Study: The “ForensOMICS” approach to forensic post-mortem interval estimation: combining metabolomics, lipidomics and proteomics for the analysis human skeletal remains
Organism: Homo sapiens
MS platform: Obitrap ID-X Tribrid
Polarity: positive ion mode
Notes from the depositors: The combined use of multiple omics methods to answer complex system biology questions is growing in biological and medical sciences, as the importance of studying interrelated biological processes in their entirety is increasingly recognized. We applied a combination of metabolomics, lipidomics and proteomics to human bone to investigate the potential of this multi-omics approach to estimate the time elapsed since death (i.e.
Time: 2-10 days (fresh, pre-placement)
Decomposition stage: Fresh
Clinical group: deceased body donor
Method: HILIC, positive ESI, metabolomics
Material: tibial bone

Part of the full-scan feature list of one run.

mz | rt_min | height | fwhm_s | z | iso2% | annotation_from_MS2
711.5030 | 3.80 | 4.7e5 | 4 | 1 | - |
505.3887 | 3.80 | 4.3e5 | 8 | - | - |
184.1074 | 3.83 | 3.9e5 | 6 | 1 | - | C8H14N3O2+
293.2426 | 3.84 | 9.9e6 | 5 | 1 | 1 | Edetol, C14H32N2O4 [M+H]+
319.2389 | 3.84 | 5.7e5 | 5 | 1 | - |
130.1585 | 3.88 | 1.4e6 | 4 | - | - |
142.1221 | 3.88 | 4.8e5 | 4 | 1 | - | C8H16NO+
222.0842 | 3.94 | 5.4e5 | 4 | 1 | - |
338.1778 | 3.94 | 4.2e5 | 6 | - | - |
310.1465 | 3.95 | 5.8e5 | 5 | 1 | - |
421.1687 | 3.95 | 5.2e5 | 5 | 1 | - |
399.1867 | 3.95 | 3.9e5 | 6 | 1 | - |
309.1503 | 3.95 | 3.2e5 | 6 | - | - |
293.1200 | 3.95 | 3.2e5 | 6 | - | - |
315.1018 | 3.96 | 1.2e6 | 5 | 1 | - |
314.1055 | 3.96 | 6.4e5 | 6 | - | - |
496.3385 | 3.96 | 5.3e5 | 6 | 1 | 6 | C24H51NO7P+
159.0758 | 3.97 | 3.8e5 | 5 | 1 | - |
524.3694 | 4.02 | 8.9e5 | 6 | 1 | 6 | LPC 18:0, C26H54NO7P [M+H]+
130.1585 | 4.03 | 9.1e5 | 6 | - | - |
102.1022 | 4.05 | 1.1e7 | 3 | 1 | - | C4H12N3+
130.0858 | 4.05 | 5.3e6 | 4 | 1 | - | C6H12NO2+
103.1055 | 4.05 | 7.2e5 | 2 | - | - |
294.2459 | 4.09 | 3.8e5 | 11 | - | - |
126.0545 | 4.10 | 5.5e5 | 4 | - | - | C6H8NO2+
102.1022 | 4.11 | 1.9e6 | 2 | - | - | C4H12N3+
160.1075 | 4.12 | 7.9e7 | 5 | 1 | - | C6H14N3O2+
293.2425 | 4.12 | 2.2e6 | 9 | - | - | Edetol, C14H32N2O4 [M+H]+
101.0593 | 4.12 | 1.1e6 | 5 | 1 | - | C5H9O2+
522.3540 | 4.12 | 1.1e6 | 6 | 1 | - | LPC 18:1, C26H52NO7P [M+H]+
130.1586 | 4.12 | 9.8e5 | 6 | - | - |
161.1045 | 4.12 | 8.1e5 | 5 | 1 | - |
118.0858 | 4.12 | 3.5e5 | 3 | - | - |
232.1536 | 4.13 | 4.4e6 | 5 | 1 | 1 | C11H22NO4+
128.0813 | 4.13 | 4.5e5 | 5 | - | - |
770.0462 | 4.13 | 4.2e5 | 7 | 1 | - |
601.9395 | 4.13 | 3.4e5 | 66 | 1 | - |
682.4958 | 4.13 | 3.2e5 | 7 | - | - |
270.1440 | 4.16 | 3.2e5 | 5 | 1 | - | C12H20N3O4+
140.0814 | 4.20 | 4.3e5 | 5 | 1 | - |
201.1228 | 4.21 | 5.4e5 | 5 | 1 | - |
196.0687 | 4.25 | 3.9e5 | 9 | 1 | - |
130.1586 | 4.31 | 9.9e5 | 15 | - | - |
126.0545 | 4.34 | 4.5e5 | 30 | - | - | C6H8NO2+
496.3387 | 4.35 | 3.4e6 | 6 | 1 | 4 | LPC 16:0, C24H50NO7P [M+H]+
459.0845 | 4.42 | 8.0e5 | 5 | 1 | 51 |
523.0458 | 4.42 | 3.9e5 | 5 | 1 | 60 |
296.0428 | 4.44 | 1.6e6 | 7 | 1 | 46 |
418.0582 | 4.44 | 8.4e5 | 7 | 1 | 51 |
238.0427 | 4.44 | 6.4e5 | 10 | 1 | 48 |
222.0843 | 4.46 | 4.0e5 | 7 | 1 | - |
145.0967 | 4.53 | 3.5e5 | 20 | - | - |
623.9526 | 4.54 | 3.7e5 | 39 | - | - |
130.1586 | 4.67 | 1.4e6 | 26 | - | - |
170.1282 | 4.67 | 4.1e5 | 5 | 1 | - | C8H16N3O+
660.4827 | 4.67 | 4.0e5 | 14 | - | - |
127.0973 | 4.70 | 1.4e6 | 5 | 1 | - | C5H11N4+
325.2323 | 4.70 | 7.0e5 | 9 | 1 | - |
254.1127 | 4.79 | 4.6e5 | 6 | 1 | - | C11H16N3O4+
293.1211 | 4.79 | 3.8e5 | 6 | 1 | - |
112.0865 | 4.80 | 4.8e5 | 9 | 1 | - | C5H10N3+
492.2443 | 4.80 | 3.3e5 | 5 | 1 | - |
194.1282 | 4.80 | 3.3e5 | 4 | 1 | - | C10H16N3O+
126.0545 | 4.81 | 4.0e5 | 10 | - | - | C6H8NO2+
128.0813 | 4.81 | 3.2e5 | 2 | - | - |
329.1811 | 4.86 | 8.1e5 | 5 | 1 | - | C14H25N4O5+
128.0814 | 4.87 | 7.8e6 | 5 | 1 | 1 | C5H10N3O+
126.0545 | 4.90 | 4.6e5 | 12 | - | - | C6H8NO2+
145.0967 | 4.90 | 3.4e5 | 27 | - | - |
158.1535 | 4.93 | 8.5e5 | 5 | 1 | - |
218.1380 | 4.94 | 4.5e5 | 6 | 1 | - |
130.1586 | 4.99 | 1.3e6 | 22 | - | - |
137.0453 | 5.12 | 5.1e6 | 5 | 1 | - |
492.2441 | 5.12 | 1.5e6 | 5 | 1 | 4 |
159.0272 | 5.12 | 6.9e5 | 5 | 1 | - |
115.0632 | 5.17 | 3.9e5 | 3 | - | - |
114.0657 | 5.19 | 5.2e7 | 6 | 1 | - | C4H8N3O+
227.1243 | 5.19 | 2.7e6 | 6 | 1 | - |
115.0689 | 5.19 | 2.4e6 | 7 | 1 | - |
115.0626 | 5.20 | 5.9e5 | 5 | - | - |
136.0476 | 5.21 | 8.3e5 | 6 | 1 | - |
249.1062 | 5.21 | 3.6e5 | 5 | - | - | C8H14N6NaO2+
114.0677 | 5.24 | 6.4e5 | 7 | - | - |
114.0612 | 5.24 | 6.2e5 | 6 | - | - |
235.2009 | 5.26 | 1.6e6 | 6 | 1 | - | C11H27N2O3+
160.1327 | 5.26 | 1.3e6 | 6 | 1 | - | C8H18NO2+
130.1586 | 5.31 | 8.0e5 | 2 | - | - |
130.1586 | 5.36 | 1.3e6 | 5 | - | - |
637.4669 | 5.36 | 1.1e6 | 7 | 1 | 3 |
593.9424 | 5.36 | 6.7e5 | 13 | 1 | - |
667.4772 | 5.36 | 5.8e5 | 10 | - | - |
571.9292 | 5.36 | 5.8e5 | 7 | 2 | - |
126.0545 | 5.36 | 4.8e5 | 14 | 1 | - | C6H8NO2+
792.0599 | 5.36 | 4.6e5 | 5 | - | - |
689.9918 | 5.36 | 4.3e5 | 5 | 2 | - |
733.5162 | 5.36 | 4.3e5 | 5 | - | - |
712.0050 | 5.36 | 3.7e5 | 5 | 1 | - |
755.5293 | 5.36 | 3.7e5 | 5 | - | - |
835.5841 | 5.36 | 3.3e5 | 5 | 1 | - |
814.0727 | 5.36 | 3.2e5 | 2 | - | - |
126.0544 | 5.45 | 4.1e5 | 9 | - | - | C6H8NO2+
105.1098 | 5.47 | 6.2e6 | 7 | 1 | - |
104.1065 | 5.48 | 1.1e8 | 2 | 1 | - | C5H14NO [M]+
104.1065 | 5.50 | 1.0e8 | 7 | 1 | - | C5H14NO [M]+
105.1101 | 5.57 | 2.2e6 | 3 | - | - |
792.0599 | 5.58 | 3.8e5 | 2 | - | - |
126.0545 | 5.68 | 5.2e5 | 18 | 1 | - | C6H8NO2+
549.9161 | 5.68 | 3.4e5 | 52 | - | - |
104.1067 | 5.78 | 2.0e6 | 3 | - | - |
130.1586 | 5.78 | 1.4e6 | 27 | - | - |
703.5057 | 5.78 | 9.8e5 | 13 | - | - |
637.4666 | 5.78 | 9.8e5 | 32 | 2 | - |
748.0333 | 5.78 | 6.6e5 | 13 | - | - |
615.9551 | 5.78 | 6.3e5 | 31 | 2 | - |
681.9944 | 5.78 | 6.3e5 | 34 | - | - |
601.4379 | 5.78 | 5.7e5 | 13 | 2 | - |
593.9422 | 5.78 | 5.7e5 | 36 | - | - |
645.4641 | 5.78 | 5.5e5 | 32 | - | - |
667.4771 | 5.78 | 5.4e5 | 31 | 2 | - |
791.5577 | 5.78 | 4.4e5 | 13 | - | - |
527.4014 | 5.78 | 4.2e5 | 15 | - | - |
712.0048 | 5.78 | 3.9e5 | 7 | 1 | - |
660.4827 | 5.78 | 3.2e5 | 13 | - | - |
769.5448 | 5.79 | 5.5e5 | 32 | 2 | - |
689.4901 | 5.79 | 4.6e5 | 32 | 2 | - |
579.4247 | 5.79 | 4.3e5 | 16 | 1 | - |
623.9527 | 5.79 | 3.4e5 | 36 | 1 | - |
146.0807 | 5.80 | 3.5e5 | 7 | - | - | C6H12NO3+
202.1795 | 5.84 | 4.9e5 | 6 | 1 | - | 4-Hydroxy-1-(2-hydroxyethyl)-2,2,6,6-tetramethylpiperidine, C11H23NO2 [M+H]+
814.0725 | 5.91 | 3.3e5 | 10 | 1 | - |
173.4609 | 6.04 | 3.2e5 | 3 | - | - |
130.1585 | 6.13 | 1.3e6 | 9 | - | - |
130.0975 | 6.17 | 1.2e7 | 2 | 1 | - |
112.0865 | 6.18 | 3.4e6 | 8 | 1 | - |
131.1003 | 6.18 | 1.0e6 | 8 | 1 | - |
130.0970 | 6.19 | 1.8e7 | 9 | 1 | - | C5H12N3O+
130.1585 | 6.23 | 1.4e6 | 2 | - | - |
126.0545 | 6.23 | 4.8e5 | 27 | - | - | C6H8NO2+
217.1289 | 6.29 | 1.2e6 | 6 | 1 | - |
204.1225 | 6.31 | 4.0e6 | 7 | 1 | - | Acetylcarnitine, C9H17NO4 [M+H]+
130.1586 | 6.32 | 1.3e6 | 9 | - | - |
104.1066 | 6.32 | 5.6e5 | 8 | - | - |
476.3055 | 6.32 | 5.4e5 | 11 | - | - |
388.2538 | 6.32 | 5.2e5 | 24 | - | - |
564.3572 | 6.32 | 3.4e5 | 11 | - | - |
344.2272 | 6.32 | 3.2e5 | 11 | 1 | - |
309.2374 | 6.40 | 1.5e6 | 29 | - | - | C14H33N2O5+
432.2794 | 6.40 | 6.5e5 | 16 | - | - |
520.3314 | 6.40 | 4.5e5 | 36 | - | - |
687.4303 | 6.40 | 4.0e5 | 20 | 2 | - |
709.4435 | 6.40 | 4.0e5 | 10 | 2 | - |
731.4565 | 6.40 | 3.6e5 | 11 | - | - |
665.4174 | 6.40 | 3.3e5 | 36 | - | - |
130.1586 | 6.50 | 1.4e6 | 13 | - | - |
537.6750 | 6.50 | 3.7e5 | 19 | 1 | - |
493.2282 | 6.53 | 1.6e6 | 6 | 1 | 5 |
130.1586 | 6.61 | 1.1e6 | 10 | - | - |
146.1170 | 6.62 | 4.2e6 | 6 | - | - |
216.0972 | 6.68 | 7.0e5 | 5 | 1 | - | C8H14N3O4+
238.0791 | 6.68 | 6.1e5 | 5 | 1 | - |
199.0707 | 6.68 | 4.1e5 | 5 | 1 | - | C8H11N2O4+
126.0545 | 6.68 | 3.7e5 | 34 | - | - | C6H8NO2+
314.1813 | 6.68 | 3.4e5 | 5 | 1 | - | C13H24N5O4+
137.0705 | 6.79 | 1.1e6 | 5 | 1 | - | C7H9N2O+
549.2652 | 6.79 | 6.4e5 | 5 | 1 | 6 | C25H37N6O8+
712.3281 | 6.81 | 3.4e5 | 5 | 1 | 10 |
172.1188 | 6.82 | 1.1e6 | 5 | 1 | - |
493.2282 | 6.85 | 5.1e6 | 5 | 1 | 6 |
130.1586 | 6.85 | 8.7e5 | 6 | - | - |
145.0967 | 6.91 | 3.3e5 | 65 | 1 | - | C6H13N2O2+
130.1586 | 6.97 | 1.0e6 | 10 | - | - |
262.1641 | 6.99 | 4.3e5 | 6 | 1 | - | CAR 5:0;O, C12H23NO5 [M+H]+
197.1391 | 7.04 | 5.1e5 | 6 | 1 | - |
494.8105 | 7.06 | 2.8e6 | 5 | 1 | 3 |
471.7946 | 7.06 | 1.5e6 | 5 | 1 | 5 |
303.8828 | 7.06 | 7.4e5 | 6 | 1 | - |
453.7841 | 7.06 | 5.9e5 | 5 | 1 | - |
492.8152 | 7.06 | 5.2e5 | 5 | 1 | - |
470.8104 | 7.06 | 4.8e5 | 3 | - | - |
512.8208 | 7.06 | 4.4e5 | 5 | 1 | - |
489.8053 | 7.06 | 4.4e5 | 5 | - | - |
570.7109 | 7.06 | 3.4e5 | 5 | 1 | - |
330.1650 | 7.07 | 4.8e5 | 6 | 1 | - | C14H24N3O6+
130.1586 | 7.12 | 7.8e5 | 8 | - | - |
713.3123 | 7.28 | 4.4e5 | 5 | 1 | 11 |
137.0705 | 7.30 | 1.6e6 | 5 | 1 | - | 1-Methylnicotinamide, C7H9N2O [M]+
118.0970 | 7.31 | 1.2e6 | 4 | 1 | - | C4H12N3O+
116.0814 | 7.35 | 1.5e6 | 4 | 1 | - | C4H10N3O+
550.2492 | 7.35 | 2.1e6 | 5 | 1 | 5 | C25H36N5O9+
130.1586 | 7.38 | 8.0e5 | 9 | - | - |
141.0766 | 7.38 | 4.3e5 | 5 | - | - |
329.1486 | 7.39 | 5.7e5 | 4 | 1 | - |
130.1586 | 7.47 | 7.0e5 | 6 | - | - |
159.1236 | 7.48 | 5.7e5 | 6 | - | - | C6H15N4O+
146.0920 | 7.50 | 6.2e5 | 5 | - | - | C5H12N3O2+
215.1385 | 7.53 | 3.7e5 | 5 | 1 | - |
713.3122 | 7.58 | 8.5e5 | 5 | 1 | 9 |
130.1585 | 7.67 | 7.2e5 | 8 | - | - |
248.1484 | 7.67 | 3.9e5 | 5 | 1 | - | CAR 4:0;O, C11H21NO5 [M+H]+
384.1874 | 7.71 | 9.6e5 | 5 | 1 | - |
313.1497 | 7.71 | 7.9e5 | 5 | 1 | - | C13H21N4O5+
550.2493 | 7.74 | 2.6e6 | 5 | 1 | 6 | C25H36N5O9+
572.2311 | 7.74 | 3.4e5 | 5 | 1 | - |
212.1387 | 7.89 | 3.5e5 | 5 | 1 | - | C10H18N3O2+
150.1120 | 7.95 | 8.6e5 | 4 | 1 | - |
338.0493 | 7.96 | 7.5e5 | 5 | - | - |
713.0649 | 7.96 | 7.2e5 | 5 | 1 | 79 |
711.0679 | 7.96 | 6.0e5 | 5 | 1 | - |
285.0462 | 7.96 | 5.9e5 | 5 | - | - |
340.0467 | 7.96 | 5.8e5 | 5 | - | - |
287.0432 | 7.96 | 3.7e5 | 5 | - | - |
336.0523 | 7.96 | 3.7e5 | 5 | - | - |
283.0492 | 7.96 | 3.5e5 | 5 | - | - |
159.1236 | 7.98 | 8.2e5 | 6 | 1 | - | C6H15N4O+
130.1586 | 8.03 | 4.7e5 | 6 | - | - |
118.0858 | 8.03 | 3.4e5 | 5 | - | - |
132.1015 | 8.10 | 4.5e5 | 8 | 1 | - |
166.0857 | 8.11 | 5.6e5 | 8 | 1 | - | Phenylalanine, C9H11NO2 [M+H]+
290.8464 | 8.12 | 2.3e6 | 6 | 1 | 29 |
206.8853 | 8.12 | 1.6e6 | 6 | 1 | 24 |
122.9241 | 8.12 | 1.3e6 | 5 | - | - |
241.9973 | 8.12 | 3.3e5 | 6 | 1 | 16 |
145.1079 | 8.13 | 5.2e6 | 5 | 1 | - |
542.7299 | 8.13 | 1.3e6 | 6 | 1 | 53 |
458.7692 | 8.13 | 9.0e5 | 6 | 1 | 47 |
128.0814 | 8.13 | 5.8e5 | 3 | 1 | - | C5H10N3O+
710.6522 | 8.13 | 4.5e5 | 6 | 1 | 74 |
794.6131 | 8.13 | 4.4e5 | 5 | 1 | 76 |
626.6908 | 8.13 | 4.0e5 | 6 | 1 | 82 |
878.5737 | 8.13 | 3.7e5 | 5 | 1 | 96 |
962.5349 | 8.13 | 3.2e5 | 5 | 1 | 87 |
186.1118 | 8.25 | 1.4e6 | 5 | 1 | - | C9H16NO3+
130.1586 | 8.26 | 3.4e5 | 10 | - | - |
144.1014 | 8.38 | 1.1e6 | 4 | 1 | - | C7H14NO2+
132.1014 | 8.38 | 4.4e5 | 6 | 1 | - | C6H14NO2+
118.0858 | 8.44 | 2.5e7 | 3 | 1 | - |
119.0891 | 8.44 | 1.4e6 | 4 | 1 | - |
118.0858 | 8.46 | 1.7e7 | 3 | 1 | 1 |
130.1585 | 8.48 | 3.7e5 | 3 | - | - |
130.1586 | 8.54 | 3.7e5 | 5 | - | - |
162.1120 | 8.63 | 5.7e7 | 5 | 1 | - | C7H16NO3+
229.1539 | 8.63 | 6.0e6 | 9 | 1 | 1 |
130.1586 | 8.63 | 3.8e5 | 6 | - | - |
118.0859 | 8.65 | 5.2e5 | 4 | - | - |
241.1540 | 8.72 | 1.7e6 | 6 | 1 | 1 | C12H21N2O3+
118.0858 | 8.87 | 3.7e5 | 6 | - | - |
299.1818 | 8.93 | 4.5e5 | 5 | 1 | - | C12H23N6O3+
216.1449 | 8.94 | 5.6e5 | 4 | 1 | - |
226.9508 | 8.97 | 1.5e7 | 5 | 1 | 1 |
430.9130 | 8.97 | 5.1e6 | 6 | 1 | 2 |
158.9636 | 8.97 | 3.6e6 | 5 | 1 | 1 |
362.9258 | 8.97 | 3.5e6 | 5 | 1 | 2 |
498.9003 | 8.97 | 3.1e6 | 6 | 1 | 3 |
566.8871 | 8.97 | 3.0e6 | 6 | 1 | 3 |
634.8745 | 8.97 | 2.2e6 | 6 | 1 | 4 |
702.8617 | 8.97 | 2.1e6 | 6 | 1 | 5 |
770.8488 | 8.97 | 1.9e6 | 7 | 1 | 4 |
838.8358 | 8.97 | 1.8e6 | 6 | 1 | 4 |
294.9381 | 8.97 | 7.5e5 | 5 | 1 | - |
940.8170 | 8.97 | 5.5e5 | 6 | 1 | - |
804.8425 | 8.97 | 4.4e5 | 6 | 1 | - |
906.8232 | 8.98 | 1.4e6 | 6 | 1 | 4 |
974.8107 | 8.98 | 1.1e6 | 6 | 1 | 6 |
872.8296 | 8.98 | 5.1e5 | 7 | 1 | - |
133.1331 | 9.10 | 3.3e5 | 5 | 1 | - | C6H17N2O+
202.1293 | 9.14 | 1.1e6 | 4 | 1 | - | C7H16N5O2+
116.0702 | 9.17 | 1.4e6 | 6 | 1 | - |
118.0858 | 9.21 | 4.1e5 | 7 | - | - |
118.0858 | 9.30 | 3.3e5 | 4 | - | - |
169.9853 | 9.45 | 1.1e6 | 5 | 1 | 5 |
316.9814 | 9.45 | 4.5e5 | 4 | - | - |
126.0215 | 9.46 | 2.1e6 | 3 | 1 | 5 |
148.0034 | 9.46 | 4.6e5 | 3 | - | - |
210.9771 | 9.54 | 3.8e5 | 6 | - | - |
226.9507 | 9.63 | 5.9e5 | 11 | - | - |
118.0858 | 9.72 | 3.6e5 | 7 | - | - |
130.1586 | 9.73 | 3.8e5 | 12 | - | - |
154.0582 | 9.80 | 6.8e5 | 4 | 1 | - |
136.0476 | 9.80 | 6.1e5 | 4 | 1 | - |
176.0400 | 9.80 | 5.0e5 | 5 | 1 | - |
132.0763 | 9.81 | 1.7e7 | 4 | 1 | - |
133.0795 | 9.81 | 7.3e5 | 4 | 1 | - |
118.0858 | 9.85 | 3.6e5 | 12 | - | - |
126.0545 | 9.89 | 3.2e5 | 5 | - | - |
118.0858 | 10.01 | 3.9e5 | 23 | - | - |
126.0545 | 10.01 | 3.7e5 | 5 | - | - |
130.1586 | 10.01 | 3.6e5 | 6 | - | - |
126.0546 | 10.08 | 3.3e5 | 5 | - | - |
126.0545 | 10.12 | 3.7e5 | 4 | - | - |
130.1586 | 10.15 | 3.3e5 | 2 | - | - |
130.1586 | 10.21 | 3.2e5 | 5 | - | - |
126.0545 | 10.24 | 4.2e5 | 9 | - | - |
130.1586 | 10.38 | 3.2e5 | 2 | - | - |
126.0545 | 10.40 | 5.4e5 | 7 | - | - |
156.1490 | 10.46 | 5.2e5 | 4 | 1 | - | C8H18N3+
126.0545 | 10.62 | 4.5e5 | 19 | - | - |
258.1093 | 10.68 | 1.1e6 | 5 | 1 | 2 | C8H21NO6P+
112.0865 | 10.79 | 3.6e5 | 5 | 1 | - | Histamine, C5H9N3 [M+H]+
126.0546 | 10.80 | 4.4e5 | 7 | - | - |
188.1752 | 10.83 | 6.3e5 | 5 | 1 | - | N1-Acetylspermidine, C9H21N3O [M+H]+
130.1586 | 10.88 | 3.2e5 | 4 | - | - |
130.1586 | 10.99 | 3.5e5 | 7 | - | - |
126.0546 | 11.01 | 4.7e5 | 6 | - | - |
130.1586 | 11.15 | 3.4e5 | 3 | - | - |
126.0546 | 11.18 | 5.1e5 | 5 | - | - |
130.1586 | 11.20 | 3.7e5 | 4 | - | - |
118.0859 | 11.20 | 3.4e5 | 25 | - | - |
130.1586 | 11.33 | 3.9e5 | 10 | - | - |
118.0858 | 11.33 | 3.7e5 | 6 | 1 | - |
145.0967 | 11.33 | 3.2e5 | 174 | - | - |
126.0545 | 11.34 | 5.5e5 | 3 | - | - |
130.1586 | 11.51 | 3.3e5 | 4 | - | - |
130.1585 | 11.59 | 3.4e5 | 5 | - | - |
125.9858 | 11.87 | 3.2e5 | 7 | - | - |
125.9858 | 12.01 | 3.2e5 | 5 | - | - |
125.9858 | 12.07 | 3.6e5 | 6 | - | - |
125.9858 | 12.29 | 3.2e5 | 2 | - | - |
125.9858 | 12.36 | 4.0e5 | 7 | - | - |
118.0858 | 12.58 | 3.4e5 | 4 | - | - |
126.0545 | 12.62 | 8.6e5 | 77 | - | - |
125.9858 | 12.83 | 3.4e5 | 7 | - | - |
125.9858 | 12.93 | 4.5e5 | 6 | - | - |
151.0348 | 12.98 | 4.1e5 | 7 | 1 | - |
125.9859 | 13.02 | 4.6e5 | 6 | - | - |
125.9858 | 13.12 | 4.4e5 | 6 | - | - |
125.9858 | 13.22 | 4.5e5 | 3 | - | - |
126.0549 | 13.38 | 7.8e5 | 2 | - | - |
282.9041 | 13.70 | 3.4e5 | 37 | - | - |
232.9274 | 13.73 | 5.5e5 | 21 | - | - |
167.0122 | 13.75 | 1.0e6 | 30 | 1 | - |
255.9433 | 13.75 | 5.6e5 | 19 | 1 | - |
214.9169 | 13.75 | 4.8e5 | 18 | - | - |
125.9858 | 13.76 | 4.4e6 | 27 | - | - |
143.9963 | 13.77 | 1.4e6 | 32 | 1 | 1 |
125.9862 | 14.11 | 2.0e6 | 2 | - | - |
124.0865 | 14.18 | 4.5e5 | 2 | 1 | - |
125.9862 | 14.41 | 1.3e6 | 3 | - | - |
125.9862 | 14.46 | 1.4e6 | 2 | - | - |
141.9582 | 14.84 | 4.7e5 | 2 | - | - |
124.0866 | 14.84 | 4.3e5 | 2 | - | - |
